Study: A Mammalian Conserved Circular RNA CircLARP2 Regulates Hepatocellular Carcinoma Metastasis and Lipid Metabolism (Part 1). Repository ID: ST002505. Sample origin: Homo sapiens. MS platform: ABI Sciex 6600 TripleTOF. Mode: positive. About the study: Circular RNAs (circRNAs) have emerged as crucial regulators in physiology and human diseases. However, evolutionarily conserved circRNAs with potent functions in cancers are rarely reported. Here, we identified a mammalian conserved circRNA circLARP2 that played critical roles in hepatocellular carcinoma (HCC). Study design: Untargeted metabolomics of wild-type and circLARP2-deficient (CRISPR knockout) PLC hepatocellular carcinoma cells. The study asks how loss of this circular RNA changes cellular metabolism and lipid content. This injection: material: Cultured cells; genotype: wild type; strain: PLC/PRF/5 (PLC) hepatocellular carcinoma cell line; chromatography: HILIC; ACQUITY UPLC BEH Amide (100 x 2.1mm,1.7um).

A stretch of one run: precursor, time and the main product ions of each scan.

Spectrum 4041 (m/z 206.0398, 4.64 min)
62.982:33 81.992:33 82.996:100 116.046:33 118.059:33 118.087:33 124.020:33 133.084:33 147.058:100

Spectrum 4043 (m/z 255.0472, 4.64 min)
74.002:16 82.999:16 85.037:16 130.046:16 131.051:16 137.071:55 138.078:100 167.123:16 177.030:16 196.120:65

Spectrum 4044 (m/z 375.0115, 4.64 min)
227.959:25 227.972:100 242.009:25 375.006:75

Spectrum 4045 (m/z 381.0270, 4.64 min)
116.071:20 162.071:20 194.030:20 209.999:100 232.045:20 263.058:60 263.081:40 268.116:20 282.135:40 308.084:60

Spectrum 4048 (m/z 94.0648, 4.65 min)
65.041:100 78.035:100 79.040:100 94.062:100

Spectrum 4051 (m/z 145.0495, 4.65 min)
41.035:50 43.023:50 55.052:50 57.032:50 59.013:50 72.080:50 85.028:50 86.056:50 86.095:50 99.043:100

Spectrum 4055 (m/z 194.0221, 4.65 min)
45.045:100 58.061:100 122.095:100 179.089:100

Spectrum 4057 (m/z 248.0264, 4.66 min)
60.055:20 79.975:20 82.000:60 86.030:20 86.955:20 139.985:40 142.001:100 144.015:40 187.999:40 188.007:40

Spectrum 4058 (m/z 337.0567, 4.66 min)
81.998:17 86.953:9 115.987:35 141.999:65 144.019:69 187.999:100

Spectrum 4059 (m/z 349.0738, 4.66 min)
67.977:8 81.997:8 96.012:8 122.000:17 124.006:100 156.032:17 156.044:25 167.996:17 188.007:17 200.028:97

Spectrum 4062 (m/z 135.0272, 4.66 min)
46.976:100 60.989:50 63.008:50 73.993:50

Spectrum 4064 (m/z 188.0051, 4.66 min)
56.051:18 58.065:27 72.046:27 72.083:100 84.048:37 84.083:18 100.071:37 112.114:18 114.085:18 118.059:27

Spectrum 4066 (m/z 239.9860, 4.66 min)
40.960:100 98.961:33 125.053:33 151.054:33 154.069:33 163.064:33 165.053:33 165.065:33 168.080:33 179.079:33

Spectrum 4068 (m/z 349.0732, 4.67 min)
96.005:6 124.001:82 140.003:6 156.023:6 156.035:11 167.987:17 168.003:11 188.005:6 200.020:100 317.065:11

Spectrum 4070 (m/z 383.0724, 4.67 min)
116.066:33 162.077:67 189.972:67 222.001:67 236.017:67 240.013:67 319.015:67 333.027:67 351.041:100 351.075:67

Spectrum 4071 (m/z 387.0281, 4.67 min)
214.951:100 237.968:50 243.969:50 354.999:100 355.007:50 369.008:50

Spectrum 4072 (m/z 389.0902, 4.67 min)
174.008:4 206.038:100 227.953:4 245.962:4 356.998:4

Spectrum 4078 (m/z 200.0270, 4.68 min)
54.984:13 96.010:40 98.977:100 121.986:13 124.005:13

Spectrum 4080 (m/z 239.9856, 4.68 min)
40.963:100 98.955:16 98.968:33 98.980:16 151.058:16 157.971:16 165.060:33 165.073:33 168.076:16 179.076:33

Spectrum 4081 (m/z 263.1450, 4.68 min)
40.957:40 40.962:20 60.045:20 84.050:20 104.991:20 204.095:100 221.116:40 221.129:60 229.102:40 246.121:40

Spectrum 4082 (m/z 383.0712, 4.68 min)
116.072:40 130.053:40 162.073:40 189.968:40 189.982:80 221.999:80 319.013:60 319.028:100 351.068:100 383.071:60

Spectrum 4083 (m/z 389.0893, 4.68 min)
174.010:5 188.036:2 206.039:100

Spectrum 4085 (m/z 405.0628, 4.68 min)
166.046:4 184.046:4 206.039:11 206.055:11 222.011:100 244.062:7 244.090:7 267.087:4

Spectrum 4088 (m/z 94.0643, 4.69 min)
78.029:100 79.045:100

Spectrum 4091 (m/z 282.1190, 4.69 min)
73.028:4 96.014:4 124.008:34 133.049:2 139.998:4 150.076:100 151.054:2 156.027:2 167.991:4 200.034:4

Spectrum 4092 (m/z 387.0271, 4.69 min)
225.163:50 240.002:50 242.188:50 243.974:100 257.987:50

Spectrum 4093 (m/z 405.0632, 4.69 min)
194.020:5 206.029:10 206.043:24 222.022:100 244.075:14 244.099:5

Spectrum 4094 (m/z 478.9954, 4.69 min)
112.895:13 183.149:13 222.005:40 222.020:100 237.990:78 280.058:13 296.023:13

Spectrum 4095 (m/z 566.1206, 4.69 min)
206.033:75 206.047:75 222.014:50 367.086:25 373.020:25 383.060:100 404.923:50 404.946:25 534.105:75 548.098:25

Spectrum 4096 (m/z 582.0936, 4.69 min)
184.063:14 206.027:14 222.018:100 222.030:27 237.982:27 237.993:14 383.085:41 389.024:27 399.041:54 582.087:67

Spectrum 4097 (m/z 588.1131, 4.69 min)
137.064:3 206.045:16 222.009:100 237.997:3 389.091:16 389.110:3 405.022:6 405.048:16 405.093:10 588.113:6

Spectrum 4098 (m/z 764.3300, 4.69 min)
222.005:100 237.990:100 761.914:100

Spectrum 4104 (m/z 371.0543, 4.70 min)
56.046:50 70.065:50 104.050:50 118.087:50 129.056:50 138.055:50 150.056:50 209.997:100 242.016:100 339.012:100

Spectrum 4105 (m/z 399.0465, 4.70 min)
74.059:32 97.027:32 102.053:32 136.059:80 145.029:32 237.975:32 237.997:32 250.087:100 298.087:32 335.008:32

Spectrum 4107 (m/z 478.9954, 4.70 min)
112.894:11 222.009:100 237.997:78 318.092:11

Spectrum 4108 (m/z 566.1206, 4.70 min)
206.037:20 222.007:20 222.022:13 351.031:20 383.074:51 383.104:13 404.909:13 534.108:13 548.105:13 566.124:100

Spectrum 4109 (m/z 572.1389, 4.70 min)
206.047:100 222.007:7 222.020:7 224.007:7 389.082:79 399.035:7 572.145:30

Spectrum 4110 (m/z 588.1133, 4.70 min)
137.069:4 206.037:18 206.045:24 222.011:100 389.082:14 389.110:4 405.039:14 405.056:11 405.068:14 588.113:14

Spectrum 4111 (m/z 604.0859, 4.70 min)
222.018:100 237.977:43 237.999:38 297.233:6 323.056:6 383.055:12 383.080:12 405.051:17 405.070:29 421.023:12

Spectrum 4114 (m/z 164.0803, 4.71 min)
41.035:9 41.041:35 56.049:77 57.054:26 58.056:9 84.047:100 85.047:26 86.047:60 102.095:9

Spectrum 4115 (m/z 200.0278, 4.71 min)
67.977:18 70.062:18 70.067:18 72.076:9 98.975:100 124.005:18 129.094:9 168.983:9

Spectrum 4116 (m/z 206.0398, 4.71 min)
40.960:25 45.042:75 46.985:25 62.976:25 76.991:25 82.997:100 84.038:25 119.058:25 145.083:50 147.053:50

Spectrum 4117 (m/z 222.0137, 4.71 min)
69.033:26 81.037:17 84.041:35 87.039:17 96.044:35 98.976:100 126.046:26 126.065:26 138.052:77 144.070:26

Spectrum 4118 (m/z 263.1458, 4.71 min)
40.960:25 60.051:25 98.054:25 102.088:25 126.054:50 144.066:50 204.091:100 221.127:75 246.130:75 246.141:50

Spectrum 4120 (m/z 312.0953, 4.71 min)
112.898:100 130.056:33 177.026:33

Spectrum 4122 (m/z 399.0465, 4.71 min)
85.098:15 97.030:44 102.050:44 118.084:15 124.006:15 136.059:58 205.948:15 237.990:44 250.092:100 255.993:15

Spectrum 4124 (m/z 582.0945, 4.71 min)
222.009:85 237.977:17 237.997:51 246.114:17 263.140:17 383.071:68 383.085:17 388.985:34 399.046:100 564.100:34

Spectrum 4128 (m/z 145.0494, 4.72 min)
44.009:33 57.030:33 61.029:33 69.044:67 69.051:33 71.011:67 71.050:67 85.029:67 86.061:100 95.013:67

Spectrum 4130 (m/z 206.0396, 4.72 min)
45.042:20 76.999:40 83.002:100 91.052:20 118.059:20 119.066:20 124.028:40 133.076:20 145.048:20 146.057:20

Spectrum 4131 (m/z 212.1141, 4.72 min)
40.963:13 94.043:26 111.063:13 121.065:13 123.069:13 126.061:13 136.064:100 138.075:38 151.059:26 176.087:26

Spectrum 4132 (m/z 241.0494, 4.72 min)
56.965:17 67.980:17 69.065:9 96.010:17 96.014:17 98.977:68 121.986:26 124.008:100 136.064:17 140.000:43

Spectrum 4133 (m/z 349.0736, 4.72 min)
72.079:9 96.006:9 124.008:100 144.007:9 188.009:19 200.026:63 304.048:9 331.059:19

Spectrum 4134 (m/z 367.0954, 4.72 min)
161.977:9 173.992:9 174.016:9 206.039:100 220.037:9 221.993:9 224.034:17 303.025:9 303.056:9 335.054:17

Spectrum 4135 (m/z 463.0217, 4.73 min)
206.019:13 206.041:38 222.009:100 229.939:13

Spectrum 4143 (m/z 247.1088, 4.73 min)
58.063:25 70.067:100 88.053:25 115.055:25 118.085:50 124.086:50 130.101:25

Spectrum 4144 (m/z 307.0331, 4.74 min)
113.034:100 130.053:50 136.043:50 261.156:50

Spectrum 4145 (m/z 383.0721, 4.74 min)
162.082:25 189.976:100 222.005:63 222.024:25 236.015:25 240.017:25 319.023:38 333.046:38 351.039:50 383.077:50

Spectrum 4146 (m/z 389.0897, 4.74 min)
112.050:3 168.965:3 174.010:6 174.025:3 206.043:100 389.085:3

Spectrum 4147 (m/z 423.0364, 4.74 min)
40.959:20 206.037:20 222.022:40 223.999:40 224.022:40 237.982:40 239.967:60 239.985:100 239.995:60 340.994:40

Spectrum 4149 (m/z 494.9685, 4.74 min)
112.886:12 128.946:12 222.007:25 222.032:25 237.982:100
